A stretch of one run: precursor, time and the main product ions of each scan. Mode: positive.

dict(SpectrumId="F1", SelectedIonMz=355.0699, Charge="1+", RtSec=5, data=[(73.0462, 104), (91.0568, 999), (114.0727, 43), (142.8582, 36), (268.9776, 296), (285.0086, 849), (286.9879, 160), (303.0195, 430), (304.9974, 69), (355.0683, 758)])

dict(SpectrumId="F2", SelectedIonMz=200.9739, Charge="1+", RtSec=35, data=[(80.9473, 790), (82.9443, 999)])

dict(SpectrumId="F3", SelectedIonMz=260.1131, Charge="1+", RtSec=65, data=[(152.0698, 66), (154.0856, 39), (160.0963, 57), (182.0807, 67), (200.0908, 40), (212.0906, 39), (214.1065, 272), (224.0904, 64), (242.1011, 52), (260.1096, 999)])

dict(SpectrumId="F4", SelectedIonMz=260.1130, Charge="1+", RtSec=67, data=[(152.0704, 273), (154.0863, 126), (160.0964, 228), (182.0806, 243), (186.0755, 216), (200.0908, 244), (212.0908, 194), (214.1068, 999), (224.0905, 221), (242.0981, 207)])

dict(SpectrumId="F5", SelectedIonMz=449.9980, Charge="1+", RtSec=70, data=[(59.0601, 216), (187.1074, 56), (188.0701, 60), (220.0431, 58), (221.0500, 584), (231.0980, 67), (264.0319, 66), (265.0395, 999), (432.1354, 73), (449.9985, 241)])

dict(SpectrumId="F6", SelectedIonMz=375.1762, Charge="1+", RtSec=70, data=[(244.1047, 28), (310.1163, 24), (316.1258, 46), (329.1091, 13), (331.1498, 161), (342.1411, 40), (357.0652, 12), (357.0994, 20), (360.1513, 60), (375.1730, 999)])

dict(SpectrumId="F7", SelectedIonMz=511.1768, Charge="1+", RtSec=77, data=[(165.0133, 346), (199.0598, 427), (215.0654, 413), (217.0703, 540), (233.0765, 364), (243.0856, 420), (261.0952, 527), (287.1114, 999), (493.1632, 354), (511.1826, 534)])

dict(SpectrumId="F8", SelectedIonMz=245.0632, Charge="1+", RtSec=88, data=[(70.0648, 8), (86.0958, 8), (112.0861, 10), (132.0648, 15), (185.0953, 8), (187.0573, 20), (199.1100, 8), (227.1056, 7), (230.0889, 9), (245.0624, 999)])

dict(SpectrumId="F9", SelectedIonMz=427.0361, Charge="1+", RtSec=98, data=[(213.0871, 29), (241.1168, 32), (244.0811, 31), (269.1122, 681), (271.1277, 276), (285.1070, 52), (299.1227, 126), (300.1294, 58), (409.1198, 39), (427.0346, 999)])

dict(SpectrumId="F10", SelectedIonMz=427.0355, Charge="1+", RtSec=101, data=[(212.0554, 30), (241.1162, 40), (244.0815, 32), (269.1123, 726), (271.1280, 305), (285.1077, 60), (299.1229, 110), (300.1297, 57), (409.1205, 32), (427.0347, 999)])

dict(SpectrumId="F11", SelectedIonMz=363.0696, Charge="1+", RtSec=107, data=[(142.9382, 12), (243.1194, 58), (278.1125, 6), (283.1122, 24), (303.0952, 6), (317.1108, 14), (335.1203, 6), (345.1045, 23), (345.1424, 13), (363.0687, 999)])

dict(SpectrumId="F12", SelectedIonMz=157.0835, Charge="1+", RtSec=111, data=[(125.0224, 7), (129.0688, 12), (139.0379, 7), (139.0747, 5), (142.0773, 12), (157.0833, 999)])

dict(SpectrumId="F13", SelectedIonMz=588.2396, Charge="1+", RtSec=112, data=[(222.0753, 999), (224.0909, 804), (233.0914, 90), (235.1071, 119), (238.1064, 436), (347.1437, 504), (429.1490, 76), (460.1700, 89), (488.1634, 133), (520.1905, 268)])

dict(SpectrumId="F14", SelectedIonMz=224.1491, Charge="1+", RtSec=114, data=[(164.0694, 374), (164.1071, 249), (178.0856, 548), (180.1013, 225), (192.0657, 255), (196.0963, 415), (206.0447, 298), (206.0795, 999), (206.1161, 888), (206.1547, 234)])

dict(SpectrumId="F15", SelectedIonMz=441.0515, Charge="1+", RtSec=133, data=[(241.1177, 31), (258.0964, 43), (271.0915, 39), (283.1279, 751), (285.1434, 344), (297.1442, 37), (299.1227, 63), (313.1383, 123), (314.1467, 44), (441.0500, 999)])

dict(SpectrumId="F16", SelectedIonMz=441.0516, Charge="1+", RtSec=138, data=[(258.0965, 43), (283.1281, 737), (284.1314, 81), (285.1436, 330), (286.1475, 39), (297.1434, 38), (299.1229, 64), (313.1386, 128), (314.1452, 56), (441.0504, 999)])

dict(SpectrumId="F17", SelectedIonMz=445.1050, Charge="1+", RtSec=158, data=[(170.0807, 27), (277.0945, 28), (321.1209, 33), (365.1472, 675), (427.1530, 24), (445.1042, 999)])

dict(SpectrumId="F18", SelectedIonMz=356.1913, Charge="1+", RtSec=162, data=[(64.0506, 859), (117.1346, 869), (154.8156, 822), (155.8426, 999), (224.0908, 936), (240.9139, 854), (272.0819, 936), (302.1355, 809), (338.1572, 955), (338.2367, 829)])

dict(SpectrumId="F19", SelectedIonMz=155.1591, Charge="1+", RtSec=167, data=[(91.0537, 161), (92.0599, 268), (121.0975, 716), (155.1585, 999)])

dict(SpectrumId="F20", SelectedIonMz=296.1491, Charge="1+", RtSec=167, data=[(149.0956, 51), (165.0905, 92), (191.1060, 69), (192.1013, 41), (208.1326, 41), (223.1322, 39), (238.1067, 92), (250.1430, 243), (278.1372, 40), (296.1502, 999)])

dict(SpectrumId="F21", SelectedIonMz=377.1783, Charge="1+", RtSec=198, data=[(303.1335, 9), (317.1126, 9), (317.1486, 10), (331.1259, 11), (331.1659, 7), (345.1057, 14), (345.1431, 30), (359.1240, 28), (359.1581, 37), (377.1730, 999)])

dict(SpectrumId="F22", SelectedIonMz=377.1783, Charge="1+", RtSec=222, data=[(360.1799, 11), (377.1768, 999)])

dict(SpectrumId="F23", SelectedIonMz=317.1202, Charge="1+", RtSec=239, data=[(317.1207, 999), (317.1548, 119)])

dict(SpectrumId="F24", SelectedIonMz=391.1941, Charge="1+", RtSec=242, data=[(235.1811, 15), (297.0851, 8), (331.1270, 14), (345.1430, 8), (359.1220, 13), (359.1600, 17), (363.1523, 8), (373.1367, 13), (373.1762, 21), (391.1909, 999)])

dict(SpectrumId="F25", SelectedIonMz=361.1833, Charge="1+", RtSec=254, data=[(361.1463, 231), (361.1817, 999)])

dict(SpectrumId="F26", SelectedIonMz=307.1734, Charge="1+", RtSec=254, data=[(185.1361, 999), (186.1394, 87), (198.0312, 31), (307.1726, 773)])

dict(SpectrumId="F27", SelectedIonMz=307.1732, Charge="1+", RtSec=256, data=[(164.0704, 35), (185.1360, 999), (186.1394, 76), (307.1726, 858)])

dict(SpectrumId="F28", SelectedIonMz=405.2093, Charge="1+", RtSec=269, data=[(405.1689, 999), (405.2173, 353)])

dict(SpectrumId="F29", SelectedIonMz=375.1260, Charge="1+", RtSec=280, data=[(375.1254, 497), (375.1617, 999), (375.1946, 44), (375.2325, 27)])

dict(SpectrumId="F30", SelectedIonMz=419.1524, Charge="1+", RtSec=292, data=[(419.1413, 754), (419.1939, 999)])

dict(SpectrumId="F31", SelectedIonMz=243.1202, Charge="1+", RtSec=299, data=[(183.0809, 7), (197.1332, 6), (201.0921, 6), (215.0701, 7), (215.1073, 9), (215.1212, 5), (225.0928, 5), (228.0922, 7), (243.1194, 999)])

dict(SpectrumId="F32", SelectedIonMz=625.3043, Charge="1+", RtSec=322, data=[(625.2986, 999), (625.3731, 171)])

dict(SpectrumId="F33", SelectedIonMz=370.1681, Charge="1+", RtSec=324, data=[(359.9964, 999)])

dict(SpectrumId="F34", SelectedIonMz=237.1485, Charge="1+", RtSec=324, data=[(209.0966, 182), (237.1472, 999)])

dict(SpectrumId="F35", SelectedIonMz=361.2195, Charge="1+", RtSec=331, data=[(361.2184, 999)])

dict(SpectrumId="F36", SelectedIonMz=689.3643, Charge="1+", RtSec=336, data=[(109.0648, 11), (151.0754, 9), (176.1065, 383), (177.1131, 38), (206.1170, 52), (216.1027, 9), (234.1111, 43), (601.3461, 355), (602.3492, 114), (689.3627, 999)])

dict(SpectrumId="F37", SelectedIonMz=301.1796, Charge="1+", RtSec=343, data=[(97.0643, 113), (121.0644, 513), (135.0801, 163), (147.0800, 194), (149.0957, 241), (173.0956, 234), (187.1112, 141), (265.1581, 276), (283.1686, 999), (301.1806, 660)])

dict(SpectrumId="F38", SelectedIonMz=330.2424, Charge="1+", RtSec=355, data=[(330.2418, 999)])

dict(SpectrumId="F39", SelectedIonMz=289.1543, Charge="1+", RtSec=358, data=[(97.0643, 202), (122.0595, 343), (138.0908, 721), (140.1064, 281), (150.0544, 999), (152.0700, 172), (164.0700, 466), (230.1167, 179), (244.1324, 123), (272.1272, 432)])

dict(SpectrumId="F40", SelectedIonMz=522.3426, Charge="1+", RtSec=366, data=[(110.0959, 865), (434.3241, 679), (435.3287, 307), (504.3298, 999), (505.3336, 865)])

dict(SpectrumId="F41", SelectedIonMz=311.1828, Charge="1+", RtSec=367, data=[(219.1007, 40), (233.1155, 39), (237.1087, 39), (251.1067, 47), (251.1275, 34), (269.0797, 127), (279.1201, 36), (283.0952, 45), (283.1312, 40), (311.1822, 999)])

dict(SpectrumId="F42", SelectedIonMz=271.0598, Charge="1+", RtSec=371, data=[(197.1532, 18), (211.1108, 15), (211.1473, 8), (225.1275, 9), (239.1076, 8), (243.1379, 9), (251.0479, 13), (253.1229, 11), (259.0541, 8), (271.0592, 999)])

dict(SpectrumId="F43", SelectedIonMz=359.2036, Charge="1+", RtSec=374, data=[(359.1680, 109), (359.2027, 999)])

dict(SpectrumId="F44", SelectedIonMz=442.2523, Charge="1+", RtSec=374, data=[(131.0690, 26), (154.0852, 21), (236.1626, 24), (368.2396, 21), (409.2289, 44), (410.2262, 999), (431.9926, 23)])

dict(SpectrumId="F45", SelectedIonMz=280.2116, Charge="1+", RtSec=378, data=[(117.0542, 902), (133.0643, 690), (203.1072, 609), (207.1012, 549), (221.1176, 999), (248.0923, 741), (249.1141, 494), (253.0870, 494), (253.1233, 538), (263.1092, 664)])

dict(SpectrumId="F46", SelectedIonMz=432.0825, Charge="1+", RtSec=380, data=[(432.0811, 999)])

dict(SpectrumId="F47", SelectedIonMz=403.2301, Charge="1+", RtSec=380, data=[(386.2682, 6), (403.2307, 999)])

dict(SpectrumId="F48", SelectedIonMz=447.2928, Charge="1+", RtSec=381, data=[(447.1621, 26), (447.2130, 151), (447.2947, 999)])

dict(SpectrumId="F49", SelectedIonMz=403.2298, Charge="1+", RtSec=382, data=[(386.1600, 14), (403.2299, 999)])

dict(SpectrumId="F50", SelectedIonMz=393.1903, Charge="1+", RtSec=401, data=[(301.1427, 768), (315.1216, 660), (315.1584, 902), (333.1329, 779), (333.1710, 918), (343.1526, 658), (349.1610, 777), (361.1251, 999), (361.1635, 771), (375.1800, 777)])

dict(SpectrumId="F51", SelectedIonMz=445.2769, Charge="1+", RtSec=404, data=[(427.1756, 7), (445.2754, 999)])

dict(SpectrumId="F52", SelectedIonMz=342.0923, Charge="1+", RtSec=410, data=[(240.1366, 151), (258.1478, 68), (282.1149, 123), (310.1099, 84), (310.1452, 70), (314.1752, 76), (324.1248, 81), (324.1585, 145), (324.1952, 140), (342.0971, 999)])

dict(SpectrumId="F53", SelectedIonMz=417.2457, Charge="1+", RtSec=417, data=[(345.2241, 23), (417.2449, 999)])

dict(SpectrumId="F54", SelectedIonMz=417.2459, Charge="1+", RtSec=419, data=[(345.2240, 8), (417.2473, 999)])

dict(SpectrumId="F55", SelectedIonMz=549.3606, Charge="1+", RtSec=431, data=[(487.3230, 6), (549.3623, 999)])

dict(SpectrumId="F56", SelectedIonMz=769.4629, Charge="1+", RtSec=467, data=[(673.4055, 27), (674.4092, 18), (691.4292, 122), (692.4338, 67), (709.4391, 439), (710.4413, 307), (751.4518, 54), (752.4298, 27), (769.4605, 999)])

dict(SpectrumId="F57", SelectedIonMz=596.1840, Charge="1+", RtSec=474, data=[(135.1167, 79), (184.0731, 75), (217.1944, 136), (235.2042, 247), (271.2273, 90), (278.2465, 66), (309.2412, 999), (327.2516, 216), (455.1624, 78), (531.2645, 58)])

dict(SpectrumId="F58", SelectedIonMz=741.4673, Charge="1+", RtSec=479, data=[(284.9236, 9), (439.9282, 11), (646.4088, 8), (663.4348, 28), (664.4269, 12), (681.4434, 178), (682.4475, 107), (723.4442, 21), (724.4484, 16), (741.4656, 999)])

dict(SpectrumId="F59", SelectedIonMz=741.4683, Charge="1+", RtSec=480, data=[(214.2432, 28), (663.4317, 28), (681.4444, 137), (682.4359, 31), (741.4664, 999)])

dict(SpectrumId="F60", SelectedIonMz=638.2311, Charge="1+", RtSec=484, data=[(86.0959, 40), (104.1064, 373), (184.0726, 999), (258.1095, 20), (492.3057, 58), (510.3183, 38)])

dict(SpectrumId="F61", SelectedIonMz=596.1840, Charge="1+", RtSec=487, data=[(152.0203, 87), (241.1331, 291), (267.1117, 999), (268.1158, 103), (285.1218, 546), (371.2382, 457), (372.2469, 95), (457.4274, 102)])

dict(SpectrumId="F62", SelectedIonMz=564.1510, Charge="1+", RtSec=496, data=[(130.8834, 483), (143.0948, 520), (149.9816, 508), (156.1021, 999), (169.1703, 462), (252.0904, 482), (276.7749, 462), (299.0721, 482), (323.0055, 465), (520.2391, 738)])

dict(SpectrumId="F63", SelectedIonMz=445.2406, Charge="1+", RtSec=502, data=[(445.2386, 999), (445.3068, 109)])

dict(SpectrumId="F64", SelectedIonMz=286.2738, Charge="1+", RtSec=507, data=[(118.0858, 52), (286.2733, 999)])

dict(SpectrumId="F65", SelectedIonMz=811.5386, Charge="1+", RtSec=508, data=[(393.0627, 7), (811.5356, 999)])

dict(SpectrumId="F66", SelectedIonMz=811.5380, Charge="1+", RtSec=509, data=[(184.0725, 9), (811.5353, 999)])

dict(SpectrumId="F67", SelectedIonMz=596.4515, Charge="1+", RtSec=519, data=[(156.1014, 224), (184.0721, 114), (284.2203, 105), (294.2048, 114), (312.2164, 379), (500.4065, 67), (542.4199, 170), (560.4298, 632), (578.4390, 838), (596.4450, 999)])

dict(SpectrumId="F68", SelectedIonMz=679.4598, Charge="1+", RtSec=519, data=[(679.4576, 999)])

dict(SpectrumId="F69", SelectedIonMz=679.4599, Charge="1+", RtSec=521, data=[(679.4579, 999), (679.6026, 32)])

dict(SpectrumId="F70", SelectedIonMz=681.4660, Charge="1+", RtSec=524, data=[(680.4600, 232), (681.4630, 999)])

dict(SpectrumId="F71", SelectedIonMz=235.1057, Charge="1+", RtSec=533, data=[(111.0531, 184), (151.0385, 475), (152.0417, 22), (235.1054, 999)])

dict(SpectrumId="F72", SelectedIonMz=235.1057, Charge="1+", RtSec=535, data=[(111.0531, 166), (151.0385, 444), (152.0418, 12), (235.1055, 999)])

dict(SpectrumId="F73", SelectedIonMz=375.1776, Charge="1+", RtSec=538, data=[(95.0849, 48), (121.1003, 45), (283.1677, 50), (297.1823, 69), (315.1925, 72), (325.1766, 50), (343.1808, 100), (357.2011, 65), (357.2448, 54), (375.1732, 999)])

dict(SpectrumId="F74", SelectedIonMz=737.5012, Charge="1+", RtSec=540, data=[(737.4989, 999)])

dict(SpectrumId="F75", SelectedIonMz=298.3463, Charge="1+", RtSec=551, data=[(297.2975, 24), (298.0771, 150), (298.2746, 201), (298.2969, 30), (298.3459, 999)])

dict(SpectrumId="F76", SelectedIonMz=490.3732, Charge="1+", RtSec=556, data=[(104.1065, 379), (132.1014, 111), (490.3767, 999)])

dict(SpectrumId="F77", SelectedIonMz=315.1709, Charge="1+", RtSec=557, data=[(114.9610, 40), (115.9672, 18), (153.1020, 44), (154.1082, 497), (155.1119, 37), (170.0853, 899), (171.0888, 74), (181.0863, 26), (186.1646, 40), (315.1704, 999)])

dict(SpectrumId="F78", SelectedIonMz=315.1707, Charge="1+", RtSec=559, data=[(114.9609, 28), (153.1019, 33), (154.1081, 339), (155.1116, 15), (170.0852, 656), (171.0889, 29), (181.0862, 20), (186.1644, 33), (283.1126, 21), (315.1700, 999)])

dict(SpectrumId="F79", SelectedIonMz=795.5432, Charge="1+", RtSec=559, data=[(795.5406, 999), (795.7228, 29)])

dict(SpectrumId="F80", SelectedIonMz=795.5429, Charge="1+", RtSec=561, data=[(795.5398, 999)])

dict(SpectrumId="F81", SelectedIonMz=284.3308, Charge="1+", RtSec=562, data=[(284.0568, 20), (284.3303, 999)])

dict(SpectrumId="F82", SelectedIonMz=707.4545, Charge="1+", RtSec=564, data=[(635.2208, 6), (677.2372, 11), (693.2267, 6), (707.4520, 999)])

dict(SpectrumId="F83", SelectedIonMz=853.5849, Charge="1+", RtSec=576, data=[(839.6909, 5), (853.5809, 999)])

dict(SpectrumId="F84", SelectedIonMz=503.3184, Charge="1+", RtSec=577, data=[(121.1013, 700), (411.2892, 719), (471.2583, 741), (485.3094, 999)])

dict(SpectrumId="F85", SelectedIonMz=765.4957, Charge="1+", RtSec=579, data=[(104.1064, 8), (383.7455, 5), (462.4489, 5), (765.4940, 999)])

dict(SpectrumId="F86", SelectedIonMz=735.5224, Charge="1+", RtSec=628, data=[(735.5201, 999)])

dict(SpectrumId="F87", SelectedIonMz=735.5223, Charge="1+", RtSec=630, data=[(121.0681, 7), (184.0737, 13), (236.1496, 8), (474.3766, 6), (498.3759, 9), (735.5203, 999)])

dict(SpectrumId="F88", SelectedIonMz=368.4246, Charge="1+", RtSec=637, data=[(76.0956, 279), (82.0896, 275), (125.8751, 264), (199.0509, 382), (212.1452, 271), (275.7335, 279), (333.2101, 325), (359.9985, 999), (366.0955, 825), (368.4228, 309)])

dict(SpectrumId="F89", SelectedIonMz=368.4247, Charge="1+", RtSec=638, data=[(324.3252, 15), (368.4237, 999)])

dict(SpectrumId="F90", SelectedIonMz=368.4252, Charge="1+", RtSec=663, data=[(367.0978, 11), (368.1091, 263), (368.2626, 23), (368.4237, 999)])

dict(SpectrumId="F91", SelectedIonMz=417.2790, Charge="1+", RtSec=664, data=[(221.0954, 976), (315.1738, 142), (346.1902, 305), (385.2509, 400), (389.1746, 173), (402.1814, 320), (403.1887, 474), (417.2736, 999)])

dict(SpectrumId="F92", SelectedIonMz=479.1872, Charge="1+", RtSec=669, data=[(191.0358, 186), (260.1062, 283), (261.1136, 236), (274.1216, 524), (275.1292, 238), (288.1366, 151), (316.1683, 197), (451.1640, 362), (456.1693, 280), (474.1800, 999)])

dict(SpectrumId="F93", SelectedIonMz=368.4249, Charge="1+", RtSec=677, data=[(367.1006, 17), (368.1094, 325), (368.4236, 999)])

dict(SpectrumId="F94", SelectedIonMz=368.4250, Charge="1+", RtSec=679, data=[(368.1099, 56), (368.4240, 999)])

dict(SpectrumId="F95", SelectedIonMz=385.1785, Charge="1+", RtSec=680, data=[(353.2476, 5), (385.1789, 999)])

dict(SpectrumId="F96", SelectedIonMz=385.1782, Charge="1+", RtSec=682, data=[(343.2630, 6), (385.1789, 999)])

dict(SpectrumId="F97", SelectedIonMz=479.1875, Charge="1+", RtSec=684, data=[(246.0907, 434), (260.1062, 533), (261.1137, 271), (274.1218, 501), (316.1683, 233), (339.0549, 188), (395.1173, 208), (451.1641, 786), (456.1688, 286), (474.1805, 999)])

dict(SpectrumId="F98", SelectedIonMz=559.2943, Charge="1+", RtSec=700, data=[(559.2932, 999)])

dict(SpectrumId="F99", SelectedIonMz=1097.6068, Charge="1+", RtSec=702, data=[(559.2916, 558), (560.2955, 999), (561.2981, 540)])

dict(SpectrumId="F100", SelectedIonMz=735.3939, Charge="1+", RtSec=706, data=[(104.1058, 999), (132.0072, 388), (177.0122, 427), (346.1396, 390), (365.2106, 401), (385.1667, 528), (499.9081, 429), (615.4358, 729), (624.3046, 386), (721.9905, 372)])

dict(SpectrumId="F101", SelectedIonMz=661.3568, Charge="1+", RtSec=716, data=[(128.0313, 71), (205.2076, 44), (390.9209, 50), (405.2227, 108), (421.2655, 999), (435.2809, 168), (489.3510, 150), (541.4061, 61), (574.4405, 280), (643.4529, 99)])

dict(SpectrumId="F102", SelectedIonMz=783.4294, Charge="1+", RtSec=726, data=[(270.9847, 94), (273.1790, 82), (288.9942, 22), (329.0257, 44), (555.2181, 999), (556.2211, 156), (783.4251, 490)])

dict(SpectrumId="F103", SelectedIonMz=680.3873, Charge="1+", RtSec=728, data=[(236.1061, 12), (283.2614, 11), (311.2928, 32), (323.2563, 13), (325.2704, 9), (413.1794, 19), (483.2617, 369), (484.2630, 31), (680.3837, 999)])

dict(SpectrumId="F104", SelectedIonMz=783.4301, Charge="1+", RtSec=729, data=[(270.9850, 94), (273.1790, 77), (288.9950, 21), (329.0269, 42), (555.2188, 999), (556.2222, 218), (783.4258, 441)])

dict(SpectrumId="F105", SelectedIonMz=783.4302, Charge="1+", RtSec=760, data=[(116.9581, 21), (183.9253, 21), (270.9851, 110), (273.1794, 100), (329.0256, 36), (341.0302, 20), (453.2790, 23), (522.4583, 21), (555.2185, 999), (783.4256, 490)])

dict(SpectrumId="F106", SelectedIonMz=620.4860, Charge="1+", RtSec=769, data=[(334.2337, 58), (348.2495, 181), (349.2540, 15), (362.2650, 422), (363.2682, 35), (620.4841, 999)])

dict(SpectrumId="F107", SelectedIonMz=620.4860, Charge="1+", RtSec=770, data=[(85.9239, 22), (104.9891, 22), (150.8872, 21), (334.2316, 63), (334.7199, 21), (348.2493, 154), (358.2786, 23), (362.2651, 369), (562.4402, 119), (620.4880, 999)])

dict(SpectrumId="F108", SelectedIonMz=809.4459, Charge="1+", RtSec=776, data=[(230.9925, 44), (270.9862, 248), (273.1790, 105), (299.1945, 204), (329.0254, 92), (522.7559, 44), (555.2194, 936), (581.2344, 999), (633.9710, 47), (809.4404, 898)])

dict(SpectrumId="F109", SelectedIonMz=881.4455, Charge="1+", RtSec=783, data=[(270.9851, 273), (288.9962, 52), (321.1786, 137), (323.1941, 145), (329.0259, 149), (552.3491, 33), (603.2189, 999), (604.2175, 37), (605.2347, 684), (881.4402, 587)])

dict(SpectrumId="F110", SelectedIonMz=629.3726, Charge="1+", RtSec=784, data=[(629.3709, 999)])

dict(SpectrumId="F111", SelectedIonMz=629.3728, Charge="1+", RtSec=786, data=[(629.3715, 999)])

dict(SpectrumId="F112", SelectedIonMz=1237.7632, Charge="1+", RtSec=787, data=[(67.9398, 47), (115.0372, 33), (183.9235, 38), (424.8538, 35), (584.5889, 34), (605.7994, 35), (629.3716, 513), (630.3737, 999), (631.3782, 515), (642.3468, 39)])

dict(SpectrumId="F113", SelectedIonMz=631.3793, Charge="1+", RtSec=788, data=[(54.8923, 20), (147.0983, 24), (165.8818, 25), (319.2242, 131), (375.2491, 58), (492.6704, 25), (566.1356, 24), (631.3727, 999)])

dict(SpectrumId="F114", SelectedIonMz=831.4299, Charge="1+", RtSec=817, data=[(270.9843, 174), (273.1780, 73), (288.9962, 37), (321.1795, 120), (329.0258, 113), (555.2183, 999), (556.2205, 60), (603.2182, 649), (604.2166, 30), (831.4258, 633)])

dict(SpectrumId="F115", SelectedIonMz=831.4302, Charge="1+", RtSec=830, data=[(164.8429, 32), (270.9855, 162), (273.1770, 62), (298.2850, 30), (321.1793, 111), (329.0248, 114), (385.1019, 31), (555.2180, 999), (603.2186, 632), (831.4244, 672)])

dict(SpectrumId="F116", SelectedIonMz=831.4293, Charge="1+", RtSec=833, data=[(270.9844, 248), (273.1801, 124), (321.1800, 90), (329.0261, 81), (426.1952, 65), (451.8365, 44), (464.2834, 52), (555.2185, 999), (603.2181, 720), (831.4250, 748)])

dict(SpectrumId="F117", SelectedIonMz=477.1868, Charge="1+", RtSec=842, data=[(385.3546, 51), (386.8233, 55), (395.1327, 87), (411.1265, 138), (431.1523, 420), (436.1597, 95), (449.1635, 999), (454.1693, 428), (472.1785, 410), (477.1842, 197)])

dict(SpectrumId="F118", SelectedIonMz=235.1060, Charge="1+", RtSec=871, data=[(111.0531, 182), (151.0384, 507), (175.0744, 46), (175.1114, 41), (179.1058, 68), (189.0908, 35), (189.1272, 34), (217.0858, 39), (217.1213, 40), (235.1063, 999)])

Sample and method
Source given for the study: environmental samples
MS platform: LTQ Orbitrap Elite
Latitude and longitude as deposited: 32.58 N, 117.13 W
Site: Imperial Beach
Setting: surf zone
Method: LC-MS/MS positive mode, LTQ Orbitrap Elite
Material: seawater or river water
Extract: PPL solid-phase extraction
Study: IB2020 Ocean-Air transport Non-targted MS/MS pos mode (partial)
